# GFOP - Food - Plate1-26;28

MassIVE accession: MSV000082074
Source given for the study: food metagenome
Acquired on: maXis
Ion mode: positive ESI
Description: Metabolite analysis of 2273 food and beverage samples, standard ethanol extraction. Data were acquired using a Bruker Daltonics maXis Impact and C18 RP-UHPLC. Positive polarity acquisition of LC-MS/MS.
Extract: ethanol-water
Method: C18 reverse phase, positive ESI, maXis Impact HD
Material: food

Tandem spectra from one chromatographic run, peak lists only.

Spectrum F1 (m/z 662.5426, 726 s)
321.2432[4]
659.5120[2]
660.5178[2]
662.5405[100]

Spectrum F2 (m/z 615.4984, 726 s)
313.2764[5]
335.2557[5]
615.4958[100]

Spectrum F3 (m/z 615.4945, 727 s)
337.2796[6]
615.4969[100]

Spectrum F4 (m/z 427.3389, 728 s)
425.4934[5]
427.3412[100]

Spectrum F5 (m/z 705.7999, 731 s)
200.1186[5]
321.2369[5]
510.3380[5]
641.5110[100]
642.5132[38]
690.1246[10]
690.8027[4]
702.5665[5]
703.5571[26]
705.7993[57]

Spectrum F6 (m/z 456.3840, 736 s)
190.0871[29]
191.0916[7]
456.3834[100]

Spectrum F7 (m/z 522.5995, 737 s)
520.5781[3]
522.5986[100]

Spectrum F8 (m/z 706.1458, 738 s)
263.1982[6]
447.2974[6]
505.3364[6]
641.5107[8]
703.5483[18]
704.5513[13]
706.1519[100]

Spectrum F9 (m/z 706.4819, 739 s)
703.5410[16]
706.4803[100]

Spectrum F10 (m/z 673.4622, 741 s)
383.3126[9]
461.3584[5]
605.4730[100]
606.4805[29]
607.4777[11]
670.5635[6]
671.5639[9]

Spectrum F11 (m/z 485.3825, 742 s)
482.3965[5]
483.3976[4]
485.3828[100]

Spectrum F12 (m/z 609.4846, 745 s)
327.2277[100]
328.2324[21]
329.2319[2]
606.6881[2]
607.7001[2]
609.4825[41]

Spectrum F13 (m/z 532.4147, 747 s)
266.1158[7]
267.1238[4]
529.4087[18]
530.4087[11]
532.4166[100]

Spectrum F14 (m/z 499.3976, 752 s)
106.0663[2]
232.1340[11]
495.5637[2]
496.4164[24]
496.5738[5]
497.4173[13]
499.3976[100]

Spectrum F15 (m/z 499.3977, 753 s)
232.1312[12]
233.1368[5]
496.4160[55]
496.4787[3]
496.5743[7]
497.4176[33]
499.3974[100]

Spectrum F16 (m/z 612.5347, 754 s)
612.5339[100]

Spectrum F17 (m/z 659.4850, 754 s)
90.9768[8]
179.1447[7]
591.4327[6]
591.4959[100]
592.5023[34]
593.4999[10]
657.5099[5]
657.5453[6]

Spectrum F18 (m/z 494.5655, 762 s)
494.4886[3]
494.5675[100]

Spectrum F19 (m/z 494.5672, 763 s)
242.2840[3]
494.5647[100]

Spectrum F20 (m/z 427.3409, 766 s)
424.4886[6]
427.3393[100]

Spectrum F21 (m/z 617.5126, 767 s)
393.9668[9]
413.9789[8]
455.9843[18]
475.9988[8]
477.9893[21]
540.0070[50]
558.0214[24]
615.4805[17]
617.5109[100]

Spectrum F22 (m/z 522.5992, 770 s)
520.5805[5]
522.5965[100]

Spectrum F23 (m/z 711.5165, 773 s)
643.5276[100]
644.5348[51]
645.5347[14]

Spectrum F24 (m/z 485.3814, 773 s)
115.9645[3]
485.3814[100]

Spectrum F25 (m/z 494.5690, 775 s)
242.2862[5]
494.5673[100]

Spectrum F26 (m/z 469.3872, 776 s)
469.3296[5]
469.3881[100]

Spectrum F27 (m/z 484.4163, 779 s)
218.1179[10]
219.1251[3]
220.1286[1]
481.5162[4]
482.5450[1]
484.4156[100]

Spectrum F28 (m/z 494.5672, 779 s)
242.2829[2]
494.5674[100]

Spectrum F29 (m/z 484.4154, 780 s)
218.1189[15]
219.1224[3]
220.1242[1]
481.5228[1]
484.4160[100]

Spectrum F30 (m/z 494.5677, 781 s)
270.3180[4]
494.5672[100]

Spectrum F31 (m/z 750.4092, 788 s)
184.0738[5]
709.3813[100]
710.3851[42]
711.3795[47]
712.3823[16]
713.3843[3]

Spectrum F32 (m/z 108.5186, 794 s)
57.9403[100]
72.9419[34]
88.0062[33]
97.0102[36]
99.9506[89]
101.9481[34]
106.0161[28]

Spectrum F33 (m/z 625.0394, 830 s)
475.9942[2]
477.9898[4]
540.0064[10]
558.0165[3]
622.0289[100]
623.0319[18]

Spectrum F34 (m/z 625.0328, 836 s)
475.9935[2]
477.9888[4]
540.0059[10]
558.0172[3]
622.0290[100]
623.0312[18]

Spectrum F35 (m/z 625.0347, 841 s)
475.9936[2]
477.9895[4]
540.0062[11]
558.0172[4]
622.0294[100]
623.0316[17]
